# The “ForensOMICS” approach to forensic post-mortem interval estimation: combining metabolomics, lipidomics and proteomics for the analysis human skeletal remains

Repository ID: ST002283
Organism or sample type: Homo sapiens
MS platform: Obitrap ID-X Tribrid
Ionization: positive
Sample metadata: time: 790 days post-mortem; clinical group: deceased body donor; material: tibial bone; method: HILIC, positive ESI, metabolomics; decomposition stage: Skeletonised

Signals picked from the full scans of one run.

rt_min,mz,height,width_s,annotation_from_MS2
2.66,445.2879,5.5e5,6,
2.67,264.1315,8.0e5,3,C11H19N3NaO3+
2.67,467.3009,6.5e5,5,
2.67,489.3140,6.3e5,5,
2.67,225.1230,4.5e5,5,C11H17N2O3+
2.68,151.0962,2.4e6,5,
2.68,197.1281,5.7e5,5,
2.69,173.0781,2.4e6,5,
2.69,264.1954,3.7e5,4,
2.70,533.3398,9.2e5,4,
2.70,511.3267,7.4e5,5,
2.71,555.3525,9.0e5,4,
2.71,819.5115,4.4e5,8,
2.72,577.3657,9.1e5,5,
2.73,130.1587,1.3e6,6,
2.73,599.3790,1.0e6,5,
2.76,643.4050,1.4e6,5,
2.76,621.3918,1.3e6,5,
2.76,599.8807,5.9e5,5,
2.76,257.1491,3.6e5,6,C12H21N2O4+
2.77,665.4181,1.2e6,7,
2.79,238.1158,3.7e5,10,
2.80,665.9200,9.0e5,7,
2.81,259.1647,1.2e6,5,C12H23N2O4+
2.81,281.1467,4.3e5,5,C12H22N2NaO4+
2.83,121.0393,4.5e6,3,
2.83,731.4572,2.3e6,2,
2.83,139.0499,2.1e6,4,C6H7N2O2+
2.83,753.4699,1.9e6,2,
2.83,523.0000,1.9e6,3,
2.83,709.4439,1.9e6,2,
2.83,508.3247,1.8e6,3,
2.83,493.6497,1.7e6,3,
2.83,775.4830,1.7e6,2,
2.83,687.4310,1.7e6,6,
2.83,130.1587,1.5e6,4,
2.83,659.4801,1.2e6,2,
2.83,478.9743,1.1e6,4,
2.83,681.4928,1.0e6,2,
2.83,797.4958,8.2e5,3,
2.83,725.5193,8.1e5,2,
2.83,704.0079,8.0e5,2,
2.83,593.9425,7.9e5,2,
2.83,747.5323,7.5e5,2,
2.83,228.1338,6.7e5,6,C10H18N3O3+
2.83,549.4149,6.6e5,3,
2.83,601.4382,5.7e5,2,
2.83,667.4776,5.4e5,2,
2.83,579.4251,5.0e5,2,
2.83,223.1225,4.8e5,4,C15H15N2+
2.83,337.1904,4.7e5,3,C21H25N2O2+
2.83,689.9920,4.4e5,2,
2.83,284.1599,4.3e5,5,C13H22N3O4+
2.83,250.1157,4.1e5,3,
2.84,537.6754,1.1e6,9,
2.89,231.0970,1.4e6,4,C9H15N2O5+
2.89,253.0789,1.3e6,5,C9H14N2NaO5+
2.89,552.3508,8.6e5,9,
2.89,819.5089,7.1e5,6,
2.89,145.0968,3.9e5,35,
2.90,567.0259,8.6e5,6,
2.93,841.5216,7.9e5,6,
2.93,863.5349,7.8e5,5,
2.93,885.5478,6.2e5,4,
2.93,694.4636,6.2e5,5,C35H69NO10P [M]+
2.93,567.6946,4.9e5,6,
2.93,907.5605,4.6e5,4,
2.93,300.2890,4.3e5,4,
2.93,726.5227,3.8e5,5,
2.95,130.1586,5.1e6,4,
2.95,596.3768,1.1e6,5,
2.95,581.7013,9.2e5,6,
2.95,625.7277,8.7e5,3,
2.95,220.1174,8.4e5,4,pantothenic acid; C9H17NO5 [M+H]+
2.95,432.2797,7.4e5,6,
2.95,611.0520,7.2e5,4,
2.95,388.2541,7.1e5,7,
2.95,476.3058,7.1e5,6,
2.95,155.0811,6.3e5,4,
2.95,520.3317,6.1e5,6,
2.95,770.0469,5.7e5,4,
2.95,527.4015,5.4e5,4,
2.95,173.4584,4.8e5,5,
2.95,344.2276,4.8e5,7,
2.95,640.4028,4.7e5,5,
2.95,365.1430,4.6e5,4,
2.95,564.3578,4.5e5,6,
2.95,692.4483,4.3e5,4,
2.95,286.1754,4.2e5,4,C13H24N3O4+
2.95,343.1608,4.2e5,4,C14H23N4O6+
2.95,792.0596,4.0e5,4,
2.95,324.1523,3.8e5,4,
2.95,655.0784,3.7e5,5,
2.97,267.1309,3.9e5,7,
2.98,244.2265,5.9e5,4,C14H30NO2+
3.00,225.1228,5.7e5,5,C11H17N2O3+
3.00,242.1493,4.4e5,4,
3.00,197.1280,4.1e5,5,
3.02,666.4328,1.3e6,5,C33H65NO10P+
3.03,145.0967,6.7e6,4,
